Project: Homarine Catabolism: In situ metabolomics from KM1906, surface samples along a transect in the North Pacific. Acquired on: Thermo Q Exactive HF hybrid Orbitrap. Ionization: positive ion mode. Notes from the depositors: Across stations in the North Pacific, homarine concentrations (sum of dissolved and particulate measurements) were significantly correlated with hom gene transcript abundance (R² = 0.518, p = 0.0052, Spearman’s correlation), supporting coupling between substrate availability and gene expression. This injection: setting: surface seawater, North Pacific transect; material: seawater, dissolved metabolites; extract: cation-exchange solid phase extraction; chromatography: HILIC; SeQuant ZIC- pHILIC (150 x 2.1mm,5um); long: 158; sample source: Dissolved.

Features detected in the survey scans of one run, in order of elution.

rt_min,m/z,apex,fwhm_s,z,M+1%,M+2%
2.33,218.936,2.5e4,39,-,-,-
2.33,184.038,1.7e4,40,-,-,-
2.33,123.041,1.7e4,6,-,-,-
2.34,235.080,4.0e4,18,-,-,-
2.34,250.051,3.9e4,16,-,-,-
2.34,134.090,2.1e4,10,-,-,-
2.34,95.019,2.1e4,37,-,-,-
2.34,141.983,1.7e4,14,-,-,-
2.34,425.267,1.7e4,33,-,-,-
2.34,251.985,1.6e4,7,-,-,-
2.34,100.040,1.6e4,14,-,-,-
2.34,196.081,1.6e4,6,-,-,-
2.34,165.139,1.5e4,14,-,-,-
2.36,111.056,6.5e4,28,-,-,-
2.36,212.033,3.5e4,21,-,-,-
2.36,234.918,2.0e4,7,-,-,-
2.36,330.264,1.9e4,21,-,-,-
2.36,183.030,1.6e4,9,-,-,-
2.36,148.039,1.6e4,6,-,-,-
2.37,172.076,2.0e4,18,-,-,-
2.39,278.903,3.9e4,31,-,-,-
2.39,170.071,3.9e4,25,-,-,-
2.39,304.248,2.4e4,36,-,-,-
2.40,184.108,2.1e4,17,-,-,-
2.40,382.877,2.0e4,24,-,-,-
2.40,200.968,1.9e4,10,-,-,-
2.42,192.096,7.2e4,23,-,-,-
2.42,315.190,7.1e4,30,-,-,-
2.42,193.102,2.4e4,26,-,-,-
2.42,148.034,2.0e4,8,-,-,-
2.42,256.059,1.9e4,23,-,-,-
2.42,157.086,1.7e4,9,-,-,-
2.43,358.235,3.0e4,26,-,-,-
2.43,356.880,1.8e4,27,-,-,-
2.43,251.223,1.7e4,69,-,-,-
2.45,111.067,3.5e4,20,-,-,-
2.45,99.092,3.4e4,67,-,-,-
2.45,179.064,2.6e4,49,-,-,-
2.45,120.081,2.6e4,34,-,-,-
2.45,382.130,2.0e4,48,-,-,-
2.47,91.051,3.5e4,55,-,-,-
2.47,105.044,3.0e4,11,-,-,-
2.47,144.081,2.7e4,20,-,-,-
2.47,121.040,2.4e4,10,-,-,-
2.47,113.046,2.1e4,12,-,-,-
2.47,208.181,2.0e4,12,-,-,-
2.47,126.128,2.0e4,12,-,-,-
2.47,73.040,1.9e4,85,-,-,-
2.47,322.910,1.8e4,18,-,-,-
2.47,145.097,1.8e4,19,-,-,-
2.47,185.154,1.7e4,49,-,-,-
2.47,709.516,1.5e4,8,-,-,-
2.48,355.934,3.7e4,21,-,-,-
2.48,157.170,3.0e4,33,-,-,-
2.48,97.051,2.5e4,22,-,-,-
2.48,124.039,2.3e4,23,-,-,-
2.48,183.169,2.2e4,26,-,-,-
2.48,164.034,2.0e4,11,-,-,-
2.48,202.975,1.9e4,17,-,-,-
2.48,104.107,1.8e4,13,-,-,-
2.48,302.305,1.6e4,6,-,-,-
2.48,343.154,1.5e4,18,-,-,-
2.50,62.982,7.8e4,40,-,-,-
2.50,360.248,6.8e4,30,-,-,-
2.50,107.061,4.3e4,12,-,-,-
2.50,227.329,2.3e4,21,-,-,-
2.50,184.060,2.2e4,27,-,-,-
2.50,226.211,2.2e4,38,-,-,-
2.50,88.096,2.2e4,79,-,-,-
2.50,128.143,1.9e4,8,-,-,-
2.50,70.041,1.6e4,14,-,-,-
2.50,170.154,1.5e4,9,-,-,-
2.51,353.936,8.2e4,28,-,-,-
2.51,226.053,3.6e4,40,-,-,-
2.51,84.058,3.4e4,18,-,-,-
2.51,138.066,3.4e4,109,-,-,-
2.51,398.994,2.3e4,10,-,-,-
2.51,84.045,1.7e4,11,-,-,-
2.53,163.039,2.2e4,10,-,-,-
2.53,149.117,2.1e4,45,-,-,-
2.54,148.059,6.5e4,34,-,-,-
2.54,112.112,1.9e4,38,-,-,-
2.54,117.139,1.6e4,7,-,-,-
2.54,184.097,1.5e4,5,-,-,-
2.56,145.985,2.9e4,20,-,-,-
2.56,149.013,2.9e4,20,-,-,-
2.56,159.030,2.7e4,104,-,-,-
2.56,168.946,1.9e4,16,-,-,-
2.56,251.985,1.7e4,20,-,-,-
2.56,108.045,1.7e4,61,-,-,-
2.56,140.959,1.6e4,7,-,-,-
2.56,198.149,1.6e4,9,-,-,-
2.57,313.177,3.8e4,47,-,-,-
2.57,135.055,2.9e4,21,-,-,-
2.57,227.200,1.7e4,17,-,-,-
2.57,162.984,1.6e4,5,-,-,-
2.57,164.107,1.5e4,24,-,-,-
2.61,126.066,2.3e4,58,-,-,-
2.61,75.094,2.1e4,62,-,-,-
2.61,196.080,1.7e4,8,-,-,-
2.61,122.071,1.6e4,5,-,-,-
2.62,123.055,6.8e4,21,-,-,-
2.62,162.033,4.8e4,14,-,-,-
2.62,186.952,2.7e4,66,-,-,-
2.62,198.066,2.3e4,34,-,-,-
2.62,216.123,1.8e4,15,-,-,-
2.62,180.982,1.7e4,29,-,-,-
2.64,273.253,1.6e4,20,-,-,-
2.64,371.327,1.5e4,9,-,-,-
2.64,119.086,1.5e4,12,-,-,-
2.64,383.114,1.5e4,16,-,-,-
2.67,121.040,1.5e4,11,-,-,-
2.68,84.056,5.5e4,19,-,-,-
2.68,124.097,3.7e4,19,-,-,-
2.68,255.075,2.1e4,28,-,-,-
2.68,181.014,2.0e4,8,-,-,-
2.68,709.515,1.6e4,11,-,-,-
2.68,100.040,1.5e4,18,-,-,-
2.70,98.043,3.1e4,19,-,-,-
2.70,233.186,2.4e4,31,-,-,-
2.70,334.310,1.7e4,16,-,-,-
2.70,340.348,1.5e4,10,-,-,-
2.70,239.149,1.5e4,14,-,-,-
2.73,68.050,2.3e4,51,-,-,-
2.73,148.034,1.7e4,14,-,-,-
2.73,131.162,1.5e4,7,-,-,-
2.73,447.347,1.5e4,9,-,-,-
2.74,124.112,2.2e4,38,-,-,-
2.74,164.971,1.7e4,16,-,-,-
2.76,186.196,3.2e4,86,-,-,-
2.76,105.034,1.9e4,41,-,-,-
2.76,143.107,1.8e4,44,-,-,-
2.76,126.128,1.8e4,33,-,-,-
2.76,182.027,1.5e4,5,-,-,-
2.78,203.139,1.8e4,32,-,-,-
2.79,66.035,2.8e4,45,-,-,-
2.79,275.277,1.7e4,19,-,-,-
2.79,278.211,1.5e4,39,-,-,-
2.79,384.145,1.5e4,29,-,-,-
2.81,69.045,5.0e4,40,-,-,-
2.81,155.045,2.7e4,27,-,-,-
2.81,230.085,1.8e4,13,-,-,-
2.82,249.185,1.7e4,11,-,-,-
2.82,170.154,1.7e4,20,-,-,-
2.84,209.153,1.8e4,6,-,-,-
2.84,198.149,1.7e4,33,-,-,-
2.87,155.081,1.5e4,8,-,-,-
2.88,246.243,1.8e4,24,-,-,-
2.88,181.097,1.6e4,6,-,-,-
2.88,160.133,1.6e4,10,-,-,-
2.90,469.939,1.6e4,11,-,-,-
2.92,208.169,1.9e4,58,-,-,-
2.92,104.037,1.6e4,13,-,-,-
2.93,400.887,7.2e4,76,1,26,-
2.93,151.112,2.6e4,40,-,-,-
2.93,137.035,2.1e4,22,-,-,-
2.93,552.871,1.9e4,47,-,-,-
2.93,198.113,1.8e4,13,-,-,-
2.95,382.877,2.0e4,113,-,-,-
2.96,251.985,2.0e4,142,-,-,-
2.96,145.985,1.9e4,7,-,-,-
2.96,121.101,1.6e4,81,-,-,-
2.98,131.075,8.1e4,21,-,-,-
2.98,200.968,1.8e4,22,-,-,-
2.98,117.066,1.7e4,45,-,-,-
2.99,216.066,6.8e4,26,-,-,-
2.99,335.978,4.9e4,26,-,-,-
2.99,153.057,1.9e4,16,-,-,-
2.99,248.185,1.6e4,7,-,-,-
3.01,330.264,1.7e4,13,-,-,-
3.02,193.095,2.4e4,51,-,-,-
3.02,227.319,1.9e4,59,-,-,-
3.02,343.154,1.7e4,40,-,-,-
3.04,115.076,2.3e4,66,-,-,-
3.04,521.359,1.9e4,30,-,-,-
3.04,316.188,1.7e4,31,-,-,-
3.04,169.097,1.5e4,27,-,-,-
3.04,184.038,1.5e4,7,-,-,-
3.06,478.865,3.1e4,58,-,-,-
3.07,88.022,1.7e4,23,-,-,-
3.07,227.212,1.6e4,27,-,-,-
3.09,95.019,1.7e4,61,-,-,-
3.09,71.050,1.6e4,10,-,-,-
3.09,155.081,1.5e4,7,-,-,-
3.10,219.047,2.5e4,117,-,-,-
3.10,212.165,1.8e4,27,-,-,-
3.10,81.070,1.5e4,12,-,-,-
3.12,425.267,2.1e4,40,-,-,-
3.12,218.211,1.9e4,40,-,-,-
3.12,140.082,1.9e4,34,-,-,-
3.12,261.143,1.7e4,11,-,-,-
3.12,153.066,1.6e4,14,-,-,-
3.13,128.143,1.5e4,85,-,-,-
3.13,240.232,1.5e4,23,-,-,-
3.15,93.045,3.4e4,160,-,-,-
3.15,202.144,2.1e4,42,-,-,-
3.15,416.373,1.6e4,39,-,-,-
3.16,142.004,1.8e4,79,-,-,-
3.18,681.483,1.5e4,6,-,-,-
3.21,234.134,2.0e4,111,-,-,-
3.21,150.091,1.6e4,13,-,-,-
3.21,111.044,1.6e4,22,-,-,-
3.21,437.345,1.6e4,4,-,-,-
3.21,180.982,1.5e4,28,-,-,-
3.24,318.300,1.9e4,22,-,-,-
3.24,123.055,1.7e4,12,-,-,-
3.24,209.154,1.7e4,21,-,-,-
3.26,185.117,1.6e4,20,-,-,-
3.27,186.149,1.7e4,24,-,-,-
3.27,119.086,1.7e4,28,-,-,-
3.27,194.997,1.7e4,45,-,-,-
3.27,141.037,1.6e4,17,-,-,-
3.29,113.071,2.7e4,49,-,-,-
3.30,105.045,3.8e4,120,-,-,-
3.30,175.050,2.8e4,52,-,-,-
3.30,356.279,2.1e4,33,-,-,-
3.30,264.159,1.7e4,14,-,-,-
3.30,127.112,1.6e4,23,-,-,-
3.30,366.373,1.5e4,56,-,-,-
3.32,114.105,2.8e4,98,-,-,-
3.32,152.034,2.0e4,29,-,-,-
3.35,186.066,2.3e4,39,-,-,-
3.35,164.034,2.0e4,50,-,-,-
3.35,212.165,1.7e4,21,-,-,-
3.35,230.085,1.5e4,18,-,-,-
3.35,126.128,1.5e4,11,-,-,-
3.37,135.055,1.9e4,23,-,-,-
3.37,164.971,1.6e4,20,-,-,-
3.38,113.060,2.0e4,109,-,-,-
3.38,340.348,1.9e4,58,-,-,-
3.38,228.123,1.7e4,86,-,-,-
3.40,222.112,1.6e4,47,-,-,-
3.43,302.305,1.7e4,23,-,-,-
3.46,158.096,1.6e4,9,-,-,-
3.48,126.055,2.1e4,21,-,-,-
3.48,399.891,1.7e4,35,-,-,-
3.48,482.405,1.7e4,14,-,-,-
3.49,278.903,2.8e4,28,-,-,-
3.49,150.055,2.5e4,63,-,-,-
3.49,284.295,1.8e4,56,-,-,-
3.49,150.091,1.6e4,30,-,-,-
3.51,109.065,1.9e4,53,-,-,-
3.51,316.285,1.7e4,64,-,-,-
3.51,194.997,1.6e4,11,-,-,-
3.51,344.299,1.5e4,9,-,-,-
3.51,200.968,1.5e4,12,-,-,-
3.51,256.059,1.5e4,6,-,-,-
3.51,469.938,1.5e4,24,-,-,-
3.52,106.066,2.0e4,11,-,-,-
3.52,134.096,1.5e4,15,-,-,-
3.52,239.081,1.5e4,19,-,-,-
3.54,165.139,1.7e4,70,-,-,-
3.55,130.006,2.9e4,20,-,-,-
3.55,85.051,2.1e4,30,-,-,-
3.55,148.050,1.5e4,28,-,-,-
3.57,150.112,5.0e4,28,-,-,-
3.57,123.055,2.2e4,13,-,-,-
3.57,75.094,2.1e4,21,-,-,-
3.57,170.154,1.8e4,56,-,-,-
3.57,384.146,1.6e4,18,-,-,-
3.57,209.154,1.5e4,8,-,-,-
3.58,145.097,2.3e4,35,-,-,-
3.58,709.515,2.2e4,12,-,-,-
3.58,184.038,2.0e4,21,-,-,-
3.60,117.074,3.2e4,26,-,-,-
3.60,120.081,1.8e4,46,-,-,-
3.62,121.040,6.8e4,32,-,-,-
3.62,184.133,1.6e4,36,-,-,-
3.63,208.181,1.8e4,6,-,-,-
3.63,382.130,1.8e4,34,-,-,-
3.63,227.212,1.5e4,33,-,-,-
3.63,169.086,1.5e4,20,-,-,-
3.65,126.044,2.6e4,34,-,-,-
3.65,246.243,1.8e4,44,-,-,-
3.65,408.368,1.6e4,16,-,-,-
3.66,233.186,1.9e4,29,-,-,-
3.66,105.070,1.7e4,24,-,-,-
3.66,302.305,1.6e4,11,-,-,-
3.66,278.211,1.5e4,35,-,-,-
3.68,122.071,1.5e4,9,-,-,-
3.69,98.060,4.6e4,29,-,-,-
3.69,160.133,2.3e4,41,-,-,-
3.69,304.176,1.6e4,13,-,-,-
3.71,127.050,2.2e4,22,-,-,-
3.71,124.112,2.0e4,34,-,-,-
3.71,537.166,1.6e4,5,-,-,-
3.72,173.071,5.6e4,33,-,-,-
3.72,193.095,2.1e4,35,-,-,-
3.72,111.044,2.0e4,68,-,-,-
3.72,188.966,1.8e4,9,-,-,-
3.72,164.107,1.7e4,41,-,-,-
3.74,246.134,2.5e4,33,-,-,-
3.74,438.379,2.1e4,117,-,-,-
3.74,126.128,1.7e4,15,-,-,-
3.74,337.329,1.6e4,11,-,-,-
3.75,136.039,1.8e4,16,-,-,-
3.75,200.968,1.7e4,9,-,-,-
3.75,158.081,1.6e4,27,-,-,-
3.75,160.023,1.6e4,16,-,-,-
3.77,159.999,4.2e4,24,-,-,-
3.77,119.061,2.7e4,23,-,-,-
3.77,117.102,2.1e4,148,-,-,-
3.77,273.253,1.9e4,83,-,-,-
3.77,117.139,1.7e4,12,-,-,-
3.79,125.037,3.4e4,23,-,-,-
3.79,117.041,2.0e4,16,-,-,-
3.79,189.148,1.6e4,46,-,-,-
3.80,165.066,4.0e4,32,-,-,-
3.80,160.097,2.3e4,143,-,-,-
3.80,198.149,1.5e4,11,-,-,-
3.80,268.154,1.5e4,23,-,-,-
3.82,141.113,7.7e4,18,-,-,-
3.82,322.910,2.1e4,34,-,-,-
3.82,401.887,2.0e4,67,-,-,-
3.82,104.107,1.9e4,35,-,-,-
3.82,126.074,1.7e4,80,-,-,-
3.82,104.037,1.7e4,18,-,-,-
3.82,194.997,1.6e4,9,-,-,-
3.83,161.005,7.2e4,22,-,-,-
3.83,708.512,3.9e4,19,-,-,-
3.83,68.050,1.9e4,70,-,-,-
3.83,230.175,1.7e4,51,-,-,-
3.83,425.267,1.6e4,12,-,-,-
3.83,469.938,1.6e4,13,-,-,-
3.85,71.050,1.9e4,10,-,-,-
3.85,213.094,1.5e4,7,-,-,-
3.86,258.279,1.7e4,16,-,-,-
3.86,126.046,1.5e4,30,-,-,-
3.88,182.118,3.2e4,18,-,-,-
3.89,202.144,2.0e4,32,-,-,-
3.89,399.891,1.9e4,73,-,-,-
3.89,141.066,1.9e4,43,-,-,-
3.89,153.077,1.8e4,131,-,-,-
3.89,288.253,1.7e4,26,-,-,-
3.91,196.170,1.9e4,9,-,-,-
3.91,111.081,1.8e4,114,-,-,-
3.91,185.184,1.7e4,9,-,-,-
3.91,114.066,1.5e4,10,-,-,-
3.92,72.045,2.2e4,35,-,-,-
3.92,468.390,1.5e4,8,-,-,-
3.94,474.894,3.6e4,73,-,-,-
3.94,113.035,2.9e4,21,-,-,-
3.94,552.871,1.8e4,56,-,-,-
3.96,334.310,2.1e4,53,-,-,-
3.96,371.327,1.7e4,6,-,-,-
3.97,112.112,1.8e4,10,-,-,-
3.97,316.188,1.8e4,22,-,-,-
3.97,222.112,1.7e4,29,-,-,-
3.97,416.374,1.7e4,24,-,-,-
3.97,251.223,1.7e4,43,-,-,-
3.97,104.037,1.6e4,22,-,-,-
3.99,100.040,1.6e4,61,-,-,-
4.00,396.916,3.8e4,148,-,-,-
4.00,227.309,2.0e4,33,-,-,-
4.00,143.107,1.9e4,77,-,-,-
4.00,383.114,1.8e4,24,-,-,-
4.02,338.056,3.4e4,16,-,-,-
4.02,391.961,2.8e4,40,-,-,-
4.02,127.112,1.7e4,28,-,-,-
4.02,210.028,1.5e4,9,-,-,-
4.03,140.045,5.8e4,22,-,-,-
4.05,394.353,2.0e4,11,-,-,-
4.05,218.211,2.0e4,100,-,-,-
4.05,185.154,1.6e4,6,-,-,-
4.06,126.128,1.9e4,26,-,-,-
4.06,192.123,1.7e4,15,-,-,-
4.08,115.087,2.1e4,33,-,-,-
4.08,141.042,1.8e4,8,-,-,-
4.08,432.238,1.6e4,111,-,-,-
4.10,140.034,4.6e4,30,-,-,-
4.10,141.983,1.9e4,138,-,-,-
4.10,256.059,1.7e4,20,-,-,-
4.10,482.405,1.7e4,31,-,-,-
4.10,521.359,1.6e4,27,-,-,-
4.10,304.176,1.6e4,20,-,-,-
4.10,381.384,1.5e4,15,-,-,-
4.11,371.327,1.6e4,19,-,-,-
4.16,170.045,2.6e4,16,-,-,-
4.16,137.107,2.5e4,33,-,-,-
4.16,150.085,2.3e4,46,-,-,-
4.17,196.091,2.5e4,31,-,-,-
4.17,208.181,1.9e4,71,-,-,-
4.19,218.073,2.1e4,47,-,-,-
4.19,152.128,1.7e4,21,-,-,-
4.20,493.327,2.3e4,24,-,-,-
4.20,102.067,1.7e4,21,-,-,-
4.24,156.991,2.4e4,20,-,-,-
4.25,71.050,1.9e4,26,-,-,-
4.25,160.023,1.6e4,20,-,-,-
4.28,122.024,1.6e4,22,-,-,-
4.30,178.986,3.8e4,315,-,-,-
4.30,150.055,1.5e4,22,-,-,-
4.31,120.056,4.4e4,10,-,-,-
4.31,134.097,2.2e4,16,-,-,-
4.31,172.039,1.9e4,23,-,-,-
4.33,107.061,3.7e4,10,-,-,-
4.33,144.081,2.2e4,9,-,-,-
4.33,106.066,2.2e4,11,-,-,-
4.33,334.310,1.7e4,19,-,-,-
4.33,120.081,1.6e4,32,-,-,-
